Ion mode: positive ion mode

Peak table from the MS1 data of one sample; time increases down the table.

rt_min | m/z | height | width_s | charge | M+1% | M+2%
5.43 | 111.981 | 1.8e1 | 6 | - | - | -
5.43 | 112.012 | 1.8e1 | 4 | - | - | -
5.43 | 115.962 | 1.5e1 | 5 | - | - | -
5.44 | 130.966 | 5.9e1 | 15 | - | - | -
5.45 | 775.213 | 1.6e1 | 3 | - | - | -
5.45 | 741.215 | 1.4e1 | 3 | - | - | -
5.46 | 158.002 | 1.6e1 | 4 | - | - | -
5.47 | 100.503 | 1.3e1 | 4 | - | - | -
5.48 | 141.963 | 3.3e1 | 4 | - | - | -
5.48 | 112.016 | 2.8e1 | 9 | - | - | -
5.49 | 659.204 | 4.4e1 | 4 | 1 | 51 | -
5.52 | 182.966 | 1.2e1 | 4 | - | - | -
5.53 | 833.230 | 4.4e1 | 4 | - | - | -
5.53 | 711.188 | 2.4e1 | 2 | - | - | -
5.53 | 110.015 | 1.5e1 | 6 | - | - | -
5.54 | 515.144 | 6.6e1 | 5 | - | - | -
5.54 | 754.261 | 3.9e1 | 3 | - | - | -
5.54 | 141.960 | 3.5e1 | 5 | - | - | -
5.54 | 771.208 | 3.0e1 | 6 | - | - | -
5.55 | 128.949 | 6.0e1 | 25 | - | - | -
5.55 | 754.245 | 3.7e1 | 3 | - | - | -
5.55 | 759.210 | 3.2e1 | 5 | - | - | -
5.55 | 714.192 | 2.6e1 | 3 | - | - | -
5.56 | 715.183 | 3.8e1 | 4 | - | - | -
5.59 | 801.210 | 4.9e1 | 6 | 1 | 60 | -
5.59 | 139.986 | 1.4e1 | 4 | - | - | -
5.59 | 159.962 | 1.2e1 | 6 | - | - | -
5.60 | 186.955 | 4.4e1 | 9 | - | - | -
5.61 | 130.007 | 1.0e1 | 6 | - | - | -
5.61 | 112.955 | 1.6e1 | 12 | - | - | -
5.63 | 159.966 | 1.2e1 | 3 | - | - | -
5.65 | 111.982 | 2.1e1 | 6 | - | - | -
5.65 | 741.208 | 1.6e1 | 3 | - | - | -
5.66 | 659.186 | 6.4e1 | 5 | - | - | -
5.67 | 112.016 | 2.4e1 | 11 | - | - | -
5.67 | 720.230 | 2.0e1 | 3 | - | - | -
5.67 | 661.206 | 1.0e1 | 4 | - | - | -
5.67 | 177.052 | 9.1e0 | 5 | - | - | -
5.68 | 141.957 | 3.6e1 | 4 | - | - | -
5.69 | 186.956 | 5.0e1 | 11 | - | - | -
5.69 | 171.991 | 1.3e1 | 5 | - | - | -
5.69 | 743.266 | 1.2e1 | 4 | - | - | -
5.70 | 110.015 | 1.4e1 | 3 | - | - | -
5.70 | 143.958 | 1.1e1 | 5 | - | - | -
5.71 | 568.164 | 2.4e1 | 4 | - | - | -
5.71 | 769.181 | 9.2e0 | 4 | - | - | -
5.72 | 159.965 | 1.3e1 | 3 | - | - | -
5.72 | 100.508 | 1.6e1 | 5 | - | - | -
5.73 | 128.951 | 6.4e1 | 32 | - | - | -
5.75 | 771.215 | 5.3e1 | 6 | - | - | -
5.75 | 772.207 | 2.6e1 | 6 | - | - | -
5.75 | 229.141 | 1.9e1 | 5 | - | - | -
5.78 | 213.150 | 2.8e1 | 5 | - | - | -
5.78 | 111.979 | 1.9e1 | 3 | - | - | -
5.78 | 461.206 | 1.2e1 | 5 | - | - | -
5.79 | 579.131 | 5.8e1 | 3 | - | - | -
5.79 | 158.001 | 1.9e1 | 3 | - | - | -
5.79 | 667.213 | 1.3e1 | 4 | - | - | -
5.80 | 666.205 | 1.8e1 | 2 | - | - | -
5.81 | 169.972 | 1.3e1 | 6 | - | - | -
5.82 | 451.252 | 1.0e1 | 6 | - | - | -
5.83 | 271.190 | 2.3e1 | 5 | - | - | -
5.83 | 111.981 | 1.6e1 | 2 | - | - | -
5.83 | 100.507 | 1.5e1 | 17 | - | - | -
5.83 | 171.990 | 1.0e1 | 6 | - | - | -
5.85 | 110.017 | 2.1e1 | 18 | - | - | -
5.88 | 141.959 | 5.1e1 | 24 | - | - | -
5.89 | 111.017 | 6.3e1 | 70 | - | - | -
5.89 | 171.145 | 2.1e1 | 4 | - | - | -
5.89 | 143.955 | 1.0e1 | 6 | - | - | -
5.90 | 329.988 | 2.4e1 | 3 | - | - | -
5.91 | 139.038 | 3.9e1 | 5 | - | - | -
5.91 | 121.029 | 2.3e1 | 4 | - | - | -
5.92 | 237.958 | 3.9e1 | 6 | - | - | -
5.92 | 115.966 | 1.7e1 | 11 | - | - | -
5.92 | 275.063 | 9.1e0 | 3 | - | - | -
5.93 | 358.134 | 2.4e1 | 4 | - | - | -
5.93 | 169.985 | 1.7e1 | 4 | - | - | -
5.96 | 241.885 | 9.1e0 | 4 | - | - | -
6.00 | 169.975 | 1.9e1 | 4 | - | - | -
6.00 | 171.988 | 1.1e1 | 3 | - | - | -
6.04 | 156.964 | 1.9e1 | 3 | - | - | -
6.04 | 139.990 | 1.4e1 | 4 | - | - | -
6.04 | 599.114 | 1.2e1 | 3 | - | - | -
6.05 | 701.204 | 9.8e0 | 3 | - | - | -
6.07 | 130.012 | 1.1e1 | 3 | - | - | -
6.10 | 158.000 | 1.4e1 | 4 | - | - | -
6.11 | 659.199 | 4.2e1 | 2 | - | - | -
6.11 | 114.977 | 9.4e0 | 5 | - | - | -
6.11 | 186.954 | 4.7e1 | 9 | - | - | -
6.12 | 690.196 | 4.2e1 | 4 | 1 | 46 | -
6.14 | 139.990 | 1.3e1 | 2 | - | - | -
6.16 | 112.014 | 3.0e1 | 3 | - | - | -
6.16 | 115.967 | 1.7e1 | 5 | - | - | -
6.18 | 100.010 | 1.0e1 | 3 | - | - | -
6.19 | 141.960 | 3.6e1 | 5 | - | - | -
6.19 | 241.882 | 1.3e1 | 5 | - | - | -
6.20 | 659.199 | 1.7e1 | 7 | - | - | -
6.22 | 241.882 | 1.3e1 | 5 | - | - | -
6.22 | 117.933 | 9.1e0 | 3 | - | - | -
6.24 | 115.964 | 2.1e1 | 14 | - | - | -
6.24 | 114.971 | 1.6e1 | 4 | - | - | -
6.26 | 342.308 | 2.0e1 | 6 | - | - | -
6.26 | 115.073 | 1.8e1 | 5 | - | - | -
6.28 | 184.984 | 1.3e1 | 6 | - | - | -
6.29 | 111.514 | 9.5e0 | 4 | - | - | -
6.32 | 689.202 | 4.7e1 | 7 | - | - | -
6.33 | 182.963 | 1.3e1 | 3 | - | - | -
6.36 | 161.131 | 1.3e1 | 4 | - | - | -
6.38 | 669.164 | 1.6e1 | 5 | - | - | -
6.38 | 478.147 | 2.5e1 | 8 | - | - | -
6.38 | 171.996 | 1.2e1 | 6 | - | - | -
6.39 | 157.997 | 1.1e1 | 3 | - | - | -
6.40 | 112.015 | 3.6e1 | 15 | - | - | -
6.40 | 442.262 | 2.4e1 | 4 | - | - | -
6.40 | 139.985 | 1.6e1 | 7 | - | - | -
6.41 | 111.982 | 2.9e1 | 16 | - | - | -
6.41 | 479.154 | 1.9e1 | 5 | - | - | -
6.41 | 159.966 | 1.9e1 | 11 | - | - | -
6.42 | 796.253 | 4.5e1 | 5 | - | - | -
6.42 | 156.962 | 1.2e1 | 6 | - | - | -
6.43 | 801.220 | 3.1e1 | 4 | - | - | -
6.44 | 149.952 | 1.2e1 | 4 | - | - | -
6.46 | 186.955 | 5.5e1 | 3 | - | - | -
6.46 | 117.933 | 1.2e1 | 5 | - | - | -
6.47 | 100.509 | 2.1e1 | 10 | - | - | -
6.47 | 112.957 | 1.8e1 | 9 | - | - | -
6.47 | 143.956 | 1.0e1 | 5 | - | - | -
6.48 | 130.966 | 6.4e1 | 66 | - | - | -
6.49 | 100.506 | 1.1e1 | 4 | - | - | -
6.51 | 145.927 | 2.3e1 | 4 | - | - | -
6.52 | 419.096 | 2.8e1 | 6 | - | - | -
6.52 | 112.953 | 1.8e1 | 6 | - | - | -
6.55 | 186.952 | 5.2e1 | 4 | - | - | -
6.57 | 139.988 | 1.8e1 | 2 | - | - | -
6.60 | 241.879 | 1.4e1 | 4 | - | - | -
6.62 | 169.976 | 2.1e1 | 12 | - | - | -
6.64 | 141.958 | 4.5e1 | 16 | - | - | -
6.65 | 115.965 | 2.3e1 | 24 | - | - | -
6.65 | 100.507 | 2.2e1 | 14 | - | - | -
6.66 | 169.981 | 2.0e1 | 8 | - | - | -
6.67 | 124.956 | 9.9e0 | 3 | - | - | -
6.68 | 111.519 | 1.4e1 | 5 | - | - | -
6.68 | 114.970 | 1.3e1 | 7 | - | - | -
6.69 | 186.956 | 6.0e1 | 10 | - | - | -
6.69 | 112.013 | 3.1e1 | 20 | - | - | -
6.69 | 110.017 | 2.4e1 | 40 | - | - | -
6.69 | 126.961 | 1.0e1 | 3 | - | - | -
6.73 | 139.989 | 1.6e1 | 6 | - | - | -
6.73 | 117.937 | 1.3e1 | 5 | - | - | -
6.76 | 145.929 | 2.0e1 | 10 | - | - | -
6.76 | 158.005 | 1.8e1 | 4 | - | - | -
6.77 | 303.885 | 1.0e1 | 4 | - | - | -
6.78 | 159.959 | 1.5e1 | 5 | - | - | -
6.81 | 112.959 | 2.0e1 | 19 | - | - | -
6.81 | 110.014 | 1.8e1 | 11 | - | - | -
6.82 | 141.955 | 4.0e1 | 5 | - | - | -
6.82 | 141.960 | 4.7e1 | 8 | - | - | -
6.82 | 111.983 | 2.0e1 | 6 | - | - | -
6.83 | 169.977 | 1.8e1 | 12 | - | - | -
6.84 | 115.964 | 1.9e1 | 5 | - | - | -
6.84 | 149.953 | 1.2e1 | 3 | - | - | -
6.85 | 100.510 | 1.5e1 | 3 | - | - | -
6.86 | 111.980 | 2.5e1 | 7 | - | - | -
6.91 | 169.973 | 2.1e1 | 8 | - | - | -
6.93 | 111.987 | 2.5e1 | 3 | - | - | -
6.94 | 114.976 | 9.9e0 | 5 | - | - | -
6.95 | 114.971 | 1.3e1 | 12 | - | - | -
6.97 | 112.013 | 3.7e1 | 22 | - | - | -
6.97 | 497.139 | 1.6e1 | 3 | - | - | -
6.98 | 186.955 | 6.2e1 | 25 | - | - | -
6.99 | 112.017 | 3.2e1 | 6 | - | - | -
6.99 | 145.930 | 2.0e1 | 4 | - | - | -
7.00 | 115.961 | 1.7e1 | 4 | - | - | -
7.00 | 155.973 | 1.0e1 | 2 | - | - | -
7.00 | 117.957 | 1.0e1 | 7 | - | - | -
7.01 | 149.947 | 1.1e1 | 4 | - | - | -
7.02 | 143.963 | 1.4e1 | 5 | - | - | -
7.04 | 126.957 | 1.1e1 | 8 | - | - | -
7.05 | 143.955 | 1.2e1 | 6 | - | - | -
7.05 | 188.047 | 1.0e1 | 3 | - | - | -
7.06 | 141.959 | 4.4e1 | 4 | - | - | -
7.06 | 169.976 | 2.0e1 | 6 | - | - | -
7.06 | 158.002 | 1.5e1 | 8 | - | - | -
7.07 | 330.076 | 9.2e0 | 3 | - | - | -
7.09 | 154.988 | 1.6e1 | 4 | - | - | -
7.10 | 276.201 | 5.0e1 | 8 | - | - | -
7.10 | 149.137 | 1.8e1 | 3 | - | - | -
7.11 | 111.982 | 2.9e1 | 11 | - | - | -
7.11 | 110.015 | 2.3e1 | 7 | - | - | -
7.12 | 159.125 | 1.3e1 | 3 | - | - | -
7.12 | 257.192 | 1.0e1 | 5 | - | - | -
7.13 | 710.356 | 3.7e1 | 5 | - | - | -
7.13 | 145.932 | 1.7e1 | 4 | - | - | -
7.15 | 141.955 | 3.7e1 | 4 | - | - | -
7.15 | 110.017 | 3.2e1 | 51 | - | - | -
7.15 | 149.129 | 1.9e1 | 5 | - | - | -
7.15 | 117.934 | 1.2e1 | 3 | - | - | -
7.16 | 387.143 | 1.7e1 | 7 | - | - | -
7.18 | 711.360 | 2.2e1 | 3 | - | - | -
7.18 | 384.154 | 1.4e1 | 6 | - | - | -
7.19 | 365.132 | 2.8e1 | 4 | - | - | -
7.19 | 143.961 | 1.0e1 | 5 | - | - | -
7.20 | 154.988 | 2.2e1 | 3 | - | - | -
7.21 | 267.064 | 2.1e1 | 5 | - | - | -
7.21 | 159.117 | 1.5e1 | 7 | - | - | -
7.22 | 383.149 | 4.7e1 | 11 | - | - | -
7.22 | 139.991 | 1.3e1 | 5 | - | - | -
7.23 | 710.360 | 6.6e1 | 4 | - | - | -
7.23 | 141.962 | 3.4e1 | 3 | - | - | -
7.23 | 139.985 | 1.8e1 | 5 | - | - | -
7.23 | 257.187 | 1.3e1 | 6 | - | - | -
7.23 | 184.984 | 1.0e1 | 6 | - | - | -
7.24 | 266.061 | 4.8e1 | 6 | - | - | -
7.24 | 346.265 | 1.2e1 | 5 | - | - | -
7.26 | 128.953 | 6.0e1 | 5 | - | - | -
7.26 | 145.924 | 1.9e1 | 3 | - | - | -
7.26 | 169.978 | 1.9e1 | 12 | - | - | -
7.26 | 182.962 | 1.3e1 | 6 | - | - | -
7.26 | 425.163 | 1.2e1 | 5 | - | - | -
7.27 | 111.985 | 3.0e1 | 5 | - | - | -
7.27 | 100.508 | 2.8e1 | 17 | - | - | -
7.27 | 528.159 | 1.6e1 | 3 | - | - | -
7.28 | 303.877 | 1.2e1 | 4 | - | - | -
7.29 | 186.956 | 6.2e1 | 25 | - | - | -
7.29 | 100.505 | 2.4e1 | 10 | - | - | -
7.29 | 158.006 | 2.0e1 | 8 | - | - | -
7.30 | 111.521 | 1.0e1 | 6 | - | - | -
7.31 | 155.002 | 1.1e1 | 4 | - | - | -
7.31 | 139.979 | 1.1e1 | 4 | - | - | -
7.33 | 171.995 | 1.7e1 | 13 | - | - | -
7.33 | 130.004 | 1.1e1 | 5 | - | - | -
7.34 | 112.959 | 2.0e1 | 6 | - | - | -
7.34 | 159.967 | 1.4e1 | 8 | - | - | -
7.34 | 129.950 | 1.0e1 | 3 | - | - | -
7.35 | 141.958 | 5.0e1 | 8 | - | - | -
7.35 | 111.982 | 2.3e1 | 5 | - | - | -
7.36 | 117.938 | 1.4e1 | 5 | - | - | -
7.36 | 111.522 | 1.4e1 | 5 | - | - | -
7.37 | 114.970 | 1.5e1 | 5 | - | - | -
7.37 | 527.145 | 4.7e1 | 3 | 1 | 37 | -
7.39 | 112.015 | 3.9e1 | 24 | - | - | -
7.40 | 111.986 | 2.1e1 | 5 | - | - | -
7.40 | 236.939 | 9.1e0 | 7 | - | - | -
7.43 | 117.956 | 9.9e0 | 4 | - | - | -
7.44 | 154.981 | 1.7e1 | 7 | - | - | -
7.46 | 165.122 | 2.6e1 | 6 | - | - | -
7.46 | 158.000 | 1.8e1 | 12 | - | - | -
7.46 | 111.517 | 1.6e1 | 4 | - | - | -
7.46 | 238.055 | 1.1e1 | 5 | - | - | -
7.47 | 226.180 | 1.0e1 | 4 | - | - | -
7.48 | 139.988 | 1.5e1 | 8 | - | - | -
7.48 | 111.979 | 2.5e1 | 3 | - | - | -
7.48 | 401.180 | 1.3e1 | 5 | - | - | -
7.49 | 141.959 | 4.8e1 | 17 | - | - | -
7.52 | 266.059 | 5.7e1 | 3 | - | - | -
7.52 | 354.240 | 2.4e1 | 4 | - | - | -
7.52 | 159.115 | 1.7e1 | 8 | - | - | -
7.52 | 114.966 | 1.6e1 | 4 | - | - | -
7.53 | 385.165 | 3.7e1 | 4 | - | - | -
7.53 | 177.124 | 1.6e1 | 5 | - | - | -
7.53 | 171.987 | 1.5e1 | 5 | - | - | -
7.53 | 196.133 | 1.0e1 | 4 | - | - | -
7.54 | 182.972 | 1.1e1 | 4 | - | - | -
7.55 | 366.143 | 4.7e1 | 4 | - | - | -
7.55 | 367.152 | 1.9e1 | 4 | - | - | -
7.56 | 135.113 | 9.1e0 | 4 | - | - | -
7.58 | 145.932 | 1.5e1 | 5 | - | - | -
7.58 | 143.958 | 1.3e1 | 3 | - | - | -
7.58 | 426.174 | 1.0e1 | 3 | - | - | -
7.59 | 117.931 | 9.1e0 | 7 | - | - | -
7.59 | 147.112 | 2.8e1 | 7 | - | - | -
7.59 | 115.966 | 2.4e1 | 29 | - | - | -
7.59 | 154.986 | 1.5e1 | 6 | - | - | -
7.60 | 165.126 | 3.8e1 | 8 | - | - | -
7.61 | 105.069 | 1.2e1 | 3 | - | - | -
7.62 | 267.073 | 3.1e1 | 8 | - | - | -
7.62 | 149.132 | 2.9e1 | 3 | - | - | -
7.62 | 296.228 | 2.3e1 | 5 | - | - | -
7.63 | 354.227 | 3.6e1 | 3 | - | - | -
7.63 | 121.100 | 1.6e1 | 4 | - | - | -
7.64 | 736.368 | 1.2e1 | 2 | - | - | -
7.64 | 601.317 | 2.5e1 | 5 | - | - | -
7.64 | 111.981 | 1.9e1 | 5 | - | - | -
7.64 | 213.147 | 1.8e1 | 4 | - | - | -
7.64 | 159.971 | 1.6e1 | 3 | - | - | -
7.64 | 119.080 | 1.5e1 | 7 | - | - | -
7.64 | 142.964 | 1.1e1 | 5 | - | - | -
7.64 | 309.165 | 1.0e1 | 5 | - | - | -
7.65 | 237.144 | 2.9e1 | 6 | - | - | -
7.66 | 715.392 | 4.5e1 | 5 | - | - | -
7.66 | 362.296 | 2.0e1 | 4 | - | - | -
7.66 | 280.089 | 1.5e1 | 4 | - | - | -
7.67 | 714.395 | 6.6e1 | 3 | 1 | 60 | -
7.67 | 177.123 | 1.6e1 | 5 | - | - | -
7.67 | 270.090 | 1.6e1 | 5 | - | - | -
7.67 | 273.075 | 1.3e1 | 3 | - | - | -
7.67 | 719.403 | 1.1e1 | 4 | - | - | -
7.67 | 251.068 | 1.1e1 | 3 | - | - | -
7.68 | 307.088 | 5.1e1 | 8 | - | - | -
7.68 | 387.161 | 3.2e1 | 8 | - | - | -
7.68 | 717.397 | 2.3e1 | 5 | - | - | -
7.68 | 133.098 | 2.2e1 | 13 | - | - | -
7.69 | 266.059 | 5.8e1 | 6 | - | - | -
7.69 | 366.152 | 5.1e1 | 8 | - | - | -
7.69 | 278.220 | 2.4e1 | 4 | - | - | -
7.70 | 145.934 | 1.6e1 | 6 | - | - | -
7.70 | 196.134 | 1.4e1 | 8 | - | - | -
7.71 | 186.954 | 4.7e1 | 7 | - | - | -
7.71 | 137.132 | 1.5e1 | 4 | - | - | -
7.72 | 112.959 | 1.5e1 | 7 | - | - | -
7.73 | 227.124 | 3.0e1 | 4 | - | - | -
7.74 | 169.977 | 1.4e1 | 3 | - | - | -
7.75 | 130.966 | 5.6e1 | 10 | - | - | -
7.75 | 180.147 | 3.8e1 | 5 | - | - | -
7.75 | 105.066 | 1.1e1 | 9 | - | - | -
7.76 | 121.100 | 1.3e1 | 8 | - | - | -
7.77 | 483.240 | 5.2e1 | 4 | - | - | -
7.77 | 237.145 | 3.9e1 | 4 | - | - | -
7.77 | 141.956 | 3.9e1 | 2 | - | - | -
7.77 | 126.954 | 1.1e1 | 2 | - | - | -
7.78 | 271.082 | 4.7e1 | 8 | - | - | -
7.78 | 119.085 | 2.3e1 | 6 | - | - | -
7.78 | 113.011 | 1.2e1 | 10 | - | - | -
7.79 | 277.091 | 1.3e1 | 5 | - | - | -
7.79 | 184.987 | 1.2e1 | 5 | - | - | -
7.81 | 310.088 | 1.1e1 | 4 | - | - | -
7.82 | 111.518 | 1.3e1 | 7 | - | - | -
7.86 | 184.978 | 2.0e1 | 8 | - | - | -
7.87 | 158.002 | 1.7e1 | 4 | - | - | -
7.88 | 115.963 | 2.4e1 | 15 | - | - | -
7.88 | 112.955 | 2.3e1 | 6 | - | - | -
7.88 | 145.922 | 1.3e1 | 5 | - | - | -
7.89 | 258.887 | 1.3e1 | 4 | - | - | -
7.90 | 241.885 | 1.8e1 | 5 | - | - | -
7.91 | 100.506 | 2.7e1 | 27 | - | - | -
7.91 | 141.960 | 4.8e1 | 11 | - | - | -
7.91 | 159.967 | 1.4e1 | 5 | - | - | -
7.94 | 182.978 | 1.4e1 | 5 | - | - | -
7.95 | 171.991 | 1.7e1 | 6 | - | - | -
7.97 | 111.982 | 2.9e1 | 22 | - | - | -
7.98 | 156.963 | 1.2e1 | 5 | - | - | -
7.98 | 140.998 | 1.1e1 | 3 | - | - | -
8.02 | 112.954 | 2.0e1 | 8 | - | - | -
8.03 | 117.953 | 1.1e1 | 8 | - | - | -
8.05 | 149.022 | 1.0e1 | 6 | - | - | -
8.06 | 258.887 | 1.5e1 | 4 | - | - | -
8.06 | 117.932 | 9.1e0 | 5 | - | - | -
8.07 | 141.957 | 5.0e1 | 5 | - | - | -
8.08 | 115.963 | 2.7e1 | 3 | - | - | -
8.11 | 114.970 | 1.7e1 | 12 | - | - | -
8.11 | 236.931 | 9.1e0 | 4 | - | - | -
8.12 | 112.014 | 5.5e1 | 17 | - | - | -
8.12 | 100.509 | 2.4e1 | 4 | - | - | -
8.13 | 159.963 | 2.0e1 | 8 | - | - | -
8.13 | 258.880 | 1.5e1 | 4 | - | - | -
8.13 | 111.514 | 1.4e1 | 8 | - | - | -
8.14 | 171.984 | 1.7e1 | 6 | - | - | -
8.14 | 303.876 | 1.2e1 | 3 | - | - | -
8.16 | 111.980 | 2.4e1 | 8 | - | - | -
8.17 | 112.961 | 2.1e1 | 8 | - | - | -
8.18 | 143.959 | 2.1e1 | 2 | - | - | -
8.18 | 145.934 | 2.0e1 | 5 | - | - | -
8.18 | 154.986 | 2.0e1 | 9 | - | - | -
8.19 | 126.959 | 1.3e1 | 3 | - | - | -
8.20 | 157.083 | 1.5e1 | 5 | - | - | -
8.21 | 110.017 | 3.1e1 | 43 | - | - | -
8.25 | 186.956 | 6.2e1 | 15 | - | - | -
8.25 | 171.990 | 1.7e1 | 7 | - | - | -
8.26 | 158.000 | 2.1e1 | 6 | - | - | -
8.29 | 241.881 | 1.8e1 | 7 | - | - | -
8.30 | 114.968 | 1.3e1 | 8 | - | - | -
8.31 | 250.184 | 1.4e1 | 5 | - | - | -
8.31 | 117.953 | 1.0e1 | 5 | - | - | -
8.31 | 111.514 | 1.0e1 | 4 | - | - | -
8.32 | 111.978 | 2.5e1 | 4 | - | - | -
8.35 | 186.955 | 5.9e1 | 7 | - | - | -
8.35 | 157.080 | 1.1e1 | 9 | - | - | -
8.37 | 228.192 | 2.6e1 | 6 | - | - | -
8.40 | 241.886 | 2.3e1 | 4 | - | - | -
8.41 | 139.987 | 1.9e1 | 4 | - | - | -
8.41 | 156.965 | 1.6e1 | 9 | - | - | -
8.42 | 117.932 | 1.1e1 | 11 | - | - | -
8.42 | 137.994 | 9.1e0 | 4 | - | - | -
8.44 | 140.989 | 1.1e1 | 4 | - | - | -
8.45 | 141.957 | 5.2e1 | 7 | - | - | -
8.46 | 145.930 | 2.9e1 | 8 | - | - | -
8.46 | 112.959 | 1.9e1 | 10 | - | - | -
8.46 | 100.509 | 2.8e1 | 19 | - | - | -
8.47 | 112.516 | 1.1e1 | 19 | - | - | -
8.50 | 169.972 | 2.3e1 | 6 | - | - | -
8.50 | 143.955 | 2.2e1 | 4 | - | - | -
8.50 | 139.989 | 2.0e1 | 3 | - | - | -
8.51 | 141.960 | 5.4e1 | 7 | - | - | -
8.52 | 111.518 | 1.9e1 | 13 | - | - | -
8.53 | 159.962 | 2.4e1 | 8 | - | - | -
8.55 | 258.890 | 1.8e1 | 4 | - | - | -
8.56 | 169.976 | 2.1e1 | 6 | - | - | -
8.56 | 114.969 | 1.9e1 | 10 | - | - | -
8.57 | 241.881 | 2.6e1 | 5 | - | - | -
